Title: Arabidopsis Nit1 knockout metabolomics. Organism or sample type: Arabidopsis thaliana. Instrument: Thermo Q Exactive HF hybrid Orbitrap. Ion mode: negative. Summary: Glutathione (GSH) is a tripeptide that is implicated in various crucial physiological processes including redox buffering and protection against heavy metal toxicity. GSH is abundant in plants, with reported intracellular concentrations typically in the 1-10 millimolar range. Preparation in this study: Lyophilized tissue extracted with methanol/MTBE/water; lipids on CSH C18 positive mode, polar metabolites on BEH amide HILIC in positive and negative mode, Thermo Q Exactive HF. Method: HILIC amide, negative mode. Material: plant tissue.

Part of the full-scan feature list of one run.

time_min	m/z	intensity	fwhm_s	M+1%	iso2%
7.97	374.094	3.0e5	4	-	-
7.97	278.124	2.8e5	5	-	-
7.98	212.075	3.2e6	10	10	-
7.98	287.052	2.0e6	3	11	-
7.98	111.019	6.5e5	3	-	-
7.98	359.120	4.1e5	4	-	-
7.98	249.062	3.3e5	6	-	-
7.98	215.115	3.3e5	2	-	-
7.98	198.038	3.2e5	2	-	-
7.98	133.435	3.1e5	3	-	-
7.99	75.007	5.3e5	6	-	-
7.99	272.063	2.9e5	4	-	-
8.00	303.072	2.5e6	2	14	-
8.00	133.042	1.9e6	5	-	-
8.00	417.079	1.2e6	3	13	-
8.00	375.115	6.8e5	5	19	-
8.00	366.068	5.0e5	2	-	-
8.00	277.055	4.4e5	9	-	-
8.00	159.029	3.9e5	3	-	-
8.00	160.061	1.4e6	2	-	-
8.00	101.023	8.5e5	7	-	-
8.00	215.023	5.0e5	2	-	-
8.01	294.045	7.4e5	9	-	-
8.01	131.045	5.8e5	2	-	-
8.01	174.051	5.3e5	2	-	-
8.01	217.991	4.4e5	4	-	-
8.01	367.107	3.0e5	2	-	-
8.03	91.002	1.9e6	3	-	-
8.03	133.039	4.6e5	5	-	-
8.04	146.081	7.5e5	2	-	-
8.05	134.017	4.0e6	2	-	-
8.05	493.178	1.9e6	2	21	-
8.05	91.003	1.7e6	2	3	-
8.05	159.077	1.2e6	3	-	-
8.05	251.077	6.3e5	2	-	-
8.05	307.067	5.6e5	2	-	-
8.05	110.984	4.9e5	2	-	-
8.05	463.168	3.6e5	2	-	-
8.06	346.099	4.1e6	3	12	3
8.06	89.023	1.4e6	3	-	-
8.06	449.152	7.1e5	3	-	-
8.06	341.091	6.9e5	2	14	-
8.06	319.080	5.4e5	3	-	-
8.06	475.131	3.8e5	3	18	-
8.06	395.096	3.9e6	3	14	7
8.06	128.034	2.2e6	9	-	-
8.06	183.974	1.3e6	2	-	-
8.06	494.119	4.8e5	2	-	-
8.06	96.959	4.7e5	2	-	-
8.06	332.063	3.0e5	3	-	-
8.06	142.998	2.9e5	8	-	-
8.06	348.058	2.8e5	3	-	-
8.07	225.004	1.6e6	6	9	-
8.07	302.073	1.4e6	3	9	22
8.07	239.077	1.3e6	3	10	-
8.07	255.000	5.2e5	7	12	7
8.07	450.155	4.0e5	2	18	-
8.08	351.070	1.7e6	3	10	-
8.08	318.094	3.0e5	2	-	-
8.09	310.057	1.4e6	3	20	-
8.09	266.067	3.4e5	2	-	-
8.09	234.080	2.9e5	2	-	-
8.09	88.039	8.6e5	12	-	-
8.12	74.023	2.1e6	1	3	-
8.12	133.016	2.0e6	2	-	-
8.12	78.958	1.6e6	5	-	-
8.12	133.040	9.4e5	2	-	-
8.12	427.118	5.5e5	3	-	-
8.12	233.078	4.1e5	2	-	-
8.12	234.044	3.3e5	2	-	-
8.12	205.071	2.8e5	7	-	-
8.13	295.104	1.8e6	2	8	-
8.13	129.018	1.7e6	3	5	-
8.13	184.024	1.4e6	4	7	-
8.13	89.023	1.3e6	4	-	-
8.13	131.034	1.0e6	6	-	-
8.13	163.024	9.8e5	4	-	-
8.13	133.008	9.6e5	3	-	-
8.13	389.131	8.4e5	3	-	-
8.13	211.070	7.6e5	3	-	-
8.13	375.115	7.4e5	3	13	-
8.13	156.029	7.1e5	3	-	-
8.13	72.992	6.8e5	4	-	-
8.13	345.104	6.7e5	3	-	-
8.13	285.086	5.7e5	2	-	-
8.13	375.060	5.6e5	2	-	-
8.13	193.035	5.4e5	3	-	-
8.13	347.039	4.8e5	4	-	-
8.13	402.162	4.0e5	2	-	-
8.13	263.067	4.0e5	2	-	-
8.13	186.038	3.7e5	6	-	-
8.13	269.070	3.3e5	5	-	-
8.13	278.052	3.3e5	2	-	-
8.13	195.962	3.2e5	6	-	-
8.13	192.023	3.1e5	10	-	-
8.13	237.062	3.1e5	5	-	-
8.13	395.120	3.1e5	3	-	-
8.13	291.048	3.0e5	5	30	-
8.13	85.028	3.0e5	10	-	-
8.13	88.987	3.0e5	4	-	-
8.13	252.026	3.0e5	3	-	-
8.13	253.039	3.0e5	6	-	-
8.13	244.960	2.9e5	3	-	-
8.13	291.036	2.8e5	2	-	-
8.14	119.053	3.6e6	3	13	-
8.14	133.042	1.2e6	3	-	-
8.14	133.007	1.1e6	5	-	-
8.14	132.986	1.1e6	2	-	-
8.14	259.091	9.1e5	3	-	-
8.14	230.043	6.8e5	3	-	-
8.14	204.087	6.1e5	3	-	-
8.14	209.122	3.5e5	3	-	-
8.14	236.049	3.2e5	6	-	-
8.14	207.014	3.0e5	2	-	-
8.14	189.004	2.9e5	3	-	-
8.14	74.023	3.6e6	3	2	-
8.14	160.061	8.6e5	3	-	-
8.14	320.054	7.9e5	2	-	-
8.14	72.008	4.8e5	3	-	-
8.14	204.051	3.0e5	2	-	-
8.15	160.024	1.8e6	2	3	-
8.15	370.099	1.1e6	2	-	-
8.15	321.058	6.8e5	4	-	-
8.15	326.073	3.8e5	2	-	-
8.15	340.089	3.4e5	2	-	-
8.15	272.018	3.2e5	2	-	-
8.16	101.023	2.3e6	3	4	-
8.16	215.023	1.4e6	4	-	-
8.16	203.103	4.4e5	3	-	-
8.17	94.980	1.0e6	2	-	-
8.17	205.035	7.6e5	2	-	-
8.17	286.057	6.0e5	2	-	-
8.17	140.965	2.9e5	2	-	-
8.18	243.062	1.3e6	6	10	-
8.19	91.002	1.5e6	2	-	-
8.20	61.987	4.3e6	4	-	-
8.20	265.057	4.2e5	3	-	-
8.20	217.992	3.5e5	6	-	-
8.21	91.002	1.8e6	7	4	-
8.21	124.006	7.4e5	1	-	-
8.22	132.066	2.5e6	3	5	-
8.22	231.098	1.0e6	5	11	-
8.23	210.007	3.7e6	2	6	5
8.23	128.034	1.9e6	7	-	-
8.23	166.017	1.6e6	2	4	-
8.23	224.077	4.8e5	5	-	-
8.23	237.007	3.4e5	9	-	-
8.24	160.061	2.9e6	4	6	-
8.24	204.051	6.4e5	2	-	-
8.24	256.083	6.2e5	3	13	-
8.25	300.073	8.3e5	3	17	-
8.25	122.024	3.1e5	3	-	-
8.26	271.069	5.1e5	4	-	-
8.26	335.026	3.5e5	5	-	-
8.27	255.054	4.2e6	3	9	4
8.27	235.046	3.7e6	9	-	-
8.27	89.023	2.5e6	4	2	-
8.27	188.056	2.2e6	4	7	-
8.27	71.012	1.8e6	4	-	-
8.27	175.024	1.4e6	4	10	-
8.27	174.040	1.4e6	3	-	-
8.27	402.089	1.3e6	2	15	-
8.27	129.018	1.3e6	14	-	-
8.27	146.965	9.1e5	3	-	-
8.27	237.044	7.7e5	3	-	-
8.27	220.046	7.3e5	2	-	-
8.27	353.036	7.3e5	8	9	18
8.27	175.060	5.6e5	5	-	-
8.27	339.093	5.5e5	2	-	-
8.27	254.015	4.7e5	4	-	-
8.27	384.079	3.9e5	2	-	-
8.27	248.922	3.8e5	3	-	-
8.27	291.047	3.6e5	5	-	-
8.27	271.010	3.5e5	4	-	-
8.27	385.099	3.4e5	2	-	-
8.27	239.059	3.4e5	3	-	-
8.27	308.992	3.4e5	3	-	-
8.27	221.066	3.2e5	2	-	-
8.27	221.049	3.2e5	2	-	-
8.27	242.052	2.9e5	3	-	-
8.27	207.051	2.9e6	3	6	10
8.27	193.035	2.8e6	4	6	-
8.27	173.092	2.7e6	2	8	-
8.27	163.060	2.6e6	3	7	-
8.27	290.088	2.1e6	4	12	-
8.27	131.034	1.9e6	6	6	-
8.27	312.095	1.4e6	5	-	-
8.27	321.083	1.3e6	7	-	-
8.27	337.078	1.2e6	2	17	-
8.27	105.018	7.0e5	4	-	-
8.27	72.992	6.6e5	4	-	-
8.27	158.045	6.6e5	3	-	-
8.27	173.008	5.5e5	2	-	-
8.27	117.018	4.6e5	3	-	-
8.27	376.110	3.8e5	3	-	-
8.27	374.094	3.6e5	3	-	-
8.27	154.998	3.5e5	3	-	-
8.27	265.039	3.3e5	4	-	-
8.27	85.028	3.0e5	4	-	-
8.27	236.089	2.9e5	2	-	-
8.27	219.062	2.9e5	2	-	-
8.27	219.051	2.8e5	4	-	-
8.28	74.023	3.1e6	2	-	-
8.28	103.002	7.1e5	8	-	-
8.28	112.984	6.8e5	6	-	-
8.28	245.078	4.5e5	2	-	-
8.28	249.007	3.0e5	6	-	-
8.30	245.114	7.6e5	3	-	-
8.30	471.076	3.2e5	4	-	-
8.30	453.102	1.9e6	4	19	-
8.30	74.023	1.8e6	2	-	-
8.30	133.020	1.1e6	4	-	-
8.30	607.174	1.1e6	3	21	-
8.30	232.931	7.3e5	9	15	-
8.30	101.026	6.2e5	2	-	-
8.30	460.167	5.5e5	4	-	-
8.30	515.210	5.3e5	2	29	-
8.30	311.045	3.2e5	2	-	-
8.30	535.153	3.0e5	2	-	-
8.30	464.141	2.9e5	1	-	-
8.30	303.120	2.9e5	2	-	-
8.30	470.152	2.8e5	2	-	-
8.31	187.941	2.0e6	9	-	-
8.32	133.043	7.4e5	5	-	-
8.32	61.986	5.6e5	4	-	-
8.33	521.173	2.8e6	3	22	8
8.33	491.162	2.8e6	3	19	-
8.33	533.136	2.6e6	4	17	-
8.33	281.088	2.3e6	3	11	-
8.33	477.148	2.2e6	3	20	-
8.33	96.778	1.8e6	3	-	-
8.33	663.200	1.6e6	4	29	-
8.33	91.002	1.6e6	2	-	-
8.33	623.205	1.4e6	2	20	-
8.33	515.162	1.3e6	3	-	-
8.33	549.168	1.0e6	3	21	-
8.33	96.780	1.0e6	3	-	-
8.33	577.163	1.0e6	4	-	-
8.33	455.102	9.9e5	4	-	-
8.33	261.073	7.6e5	2	-	-
8.33	101.026	7.4e5	2	-	-
8.33	729.232	6.5e5	2	30	-
8.33	431.104	6.5e5	4	-	-
8.33	85.277	6.4e5	3	-	-
8.33	583.129	5.8e5	2	-	-
8.33	632.205	5.0e5	4	31	-
8.33	505.178	5.0e5	3	-	-
8.33	513.146	4.1e5	3	-	-
8.33	489.146	4.1e5	3	-	-
8.33	241.012	3.9e5	3	-	-
8.33	447.136	3.7e5	2	-	-
8.33	229.937	3.6e5	9	-	-
8.33	85.279	3.4e5	2	-	-
8.33	75.914	3.1e5	3	-	-
8.33	97.029	3.0e5	2	-	-
8.33	119.034	3.0e5	4	-	-
8.33	303.072	2.9e5	6	-	-
8.33	415.110	2.9e5	3	-	-
8.33	502.178	2.0e6	2	17	-
8.33	311.099	1.8e6	3	10	-
8.34	160.061	3.4e6	2	8	-
8.35	160.061	3.3e6	3	8	-
8.36	588.156	5.5e5	4	29	-
8.37	135.029	2.0e6	2	-	-
8.37	192.069	9.0e5	3	11	-
8.37	345.083	6.2e5	2	-	-
8.37	385.099	3.3e5	3	-	-
8.37	226.039	2.2e6	2	6	3
8.37	274.057	3.6e5	6	-	-
8.37	301.020	3.1e5	13	-	-
8.37	355.107	3.1e5	2	-	-
8.38	174.040	1.3e6	3	5	-
8.38	101.023	7.4e5	2	-	-
8.38	460.092	2.9e5	3	25	-
8.40	376.110	4.2e6	5	10	4
8.40	359.120	3.3e6	3	13	3
8.40	538.179	6.6e5	3	26	-
8.40	447.136	6.1e5	3	21	-
8.40	479.162	5.9e5	5	17	-
8.40	505.142	3.3e5	5	-	-
8.40	349.091	3.2e5	3	-	-
8.40	531.205	1.4e6	3	20	6
8.40	503.210	9.3e5	2	22	-
8.40	219.051	3.0e5	3	-	-
8.41	171.077	6.9e5	3	8	-
8.42	252.084	5.2e5	3	11	-
8.42	105.018	4.7e5	3	-	-
8.42	274.066	4.2e5	3	-	-
8.42	257.076	2.9e5	3	-	-
8.43	135.029	2.6e6	4	-	-
8.43	164.038	9.7e5	3	-	-
8.43	247.094	6.1e5	5	10	-
8.43	292.068	5.8e5	4	-	-
8.43	146.965	4.6e5	3	-	-
8.43	171.029	3.2e5	3	-	-
8.43	271.010	3.1e5	4	-	-
8.43	281.088	2.9e5	2	-	-
8.44	203.103	1.2e6	4	-	-
8.44	190.072	5.2e5	3	-	-
8.44	579.179	5.0e5	2	-	-
8.44	335.062	3.5e5	5	-	-
8.44	236.078	3.1e5	3	-	-
8.44	403.110	2.8e5	2	-	-
8.45	300.057	7.5e5	2	-	-
8.45	230.039	3.8e5	2	-	-
8.46	229.083	3.4e5	2	-	-
8.46	460.187	2.9e5	2	-	-
8.47	487.179	1.8e6	3	14	-
8.47	457.168	9.1e5	3	-	-
8.47	164.071	5.9e5	2	-	-
8.47	213.049	5.3e5	6	-	-
8.47	204.051	5.0e5	7	-	-
8.47	175.060	4.1e5	4	-	-
8.47	154.998	4.0e5	3	-	-
8.47	85.028	3.2e5	3	-	-
8.47	587.161	2.9e5	2	-	-
8.47	302.101	4.0e6	3	11	-
8.47	242.080	1.1e6	2	-	-
8.47	117.018	5.8e5	4	-	-
8.47	158.045	5.4e5	3	-	-
8.47	78.958	4.4e5	2	-	-
8.48	109.040	4.0e6	2	-	-
8.48	101.071	3.1e6	3	-	-
8.48	71.012	2.1e6	4	-	-
8.48	459.184	1.9e6	3	-	-
8.48	144.581	1.8e6	2	-	-
8.48	89.023	1.8e6	4	-	-
8.48	145.542	1.8e6	2	-	-
8.48	163.060	1.7e6	3	-	-
8.48	147.219	1.4e6	2	-	-
8.48	142.949	1.3e6	2	-	-
8.48	188.056	1.2e6	4	-	-
8.48	173.008	1.1e6	2	-	-
8.48	61.260	9.0e5	2	-	-
8.48	193.035	8.8e5	4	-	-
8.48	72.992	8.2e5	2	-	-
8.48	342.000	7.3e5	5	-	-
8.48	329.087	7.3e5	3	-	-
8.48	194.049	7.0e5	3	-	-
8.48	88.987	6.6e5	3	-	-
8.48	99.055	5.7e5	2	-	-
8.48	61.261	5.2e5	2	-	-
8.48	513.146	5.1e5	1	-	-
8.48	82.028	2.9e5	2	-	-
8.49	98.023	2.2e6	2	-	-
8.49	125.035	2.0e6	3	-	-
8.49	84.044	1.1e6	3	-	-
8.49	208.057	7.2e5	4	-	-
8.49	275.089	3.0e5	2	-	-
8.49	142.951	9.8e5	2	-	-
8.50	116.034	4.1e6	2	-	-
8.51	190.035	4.5e6	3	9	-
8.51	381.079	2.9e6	2	-	-
8.51	84.269	1.8e6	2	-	-
8.51	72.008	9.3e5	2	-	-
8.51	84.271	8.5e5	2	-	-
8.52	187.072	2.4e6	3	-	-
8.52	432.150	7.2e5	3	-	-
8.52	232.979	1.6e6	3	-	-
8.53	231.062	3.6e5	3	-	-
8.53	417.067	3.3e5	2	-	-
8.54	91.002	1.9e6	3	-	-
8.54	366.090	1.8e6	3	15	-
8.54	145.013	5.6e5	10	-	-
8.54	227.023	5.6e5	3	-	-
8.54	421.098	5.1e5	3	-	-
8.54	90.031	4.4e5	2	-	-
8.54	119.034	3.8e5	5	-	-
8.54	549.139	3.6e5	4	-	-
8.54	157.036	3.1e5	2	-	-
8.54	275.041	2.8e6	6	11	-
8.54	341.095	2.4e6	3	12	-
8.54	158.020	2.3e6	3	-	-
8.54	176.043	1.9e6	3	-	-
8.54	291.070	1.2e6	3	-	-
8.54	87.775	1.1e6	3	-	-
8.54	178.043	8.3e5	6	12	-
8.54	133.037	7.9e5	3	-	-
8.54	367.074	7.9e5	3	-	-
8.54	233.030	7.9e5	4	-	-
8.54	75.007	7.8e5	3	-	-
8.54	117.018	6.8e5	7	-	-
8.54	192.022	6.7e5	6	-	-
8.54	371.106	6.5e5	3	-	-
8.54	276.036	5.6e5	7	-	-
8.54	87.777	5.5e5	3	-	-
8.54	291.036	5.3e5	4	-	-
8.54	111.008	4.9e5	6	-	-
8.54	489.169	4.1e5	3	-	-
8.54	156.029	3.4e5	5	-	-
8.54	249.062	3.2e5	3	-	-
8.54	113.023	3.2e5	3	-	-
8.54	367.052	3.0e5	3	-	-
8.55	385.122	1.2e6	3	10	-
8.55	355.111	5.1e5	3	-	-
8.55	472.073	3.4e5	3	-	-
8.55	383.105	3.4e5	3	-	-
8.55	203.039	3.1e5	6	-	-
8.55	363.021	2.8e5	3	-	-
8.56	389.058	5.9e5	4	-	-
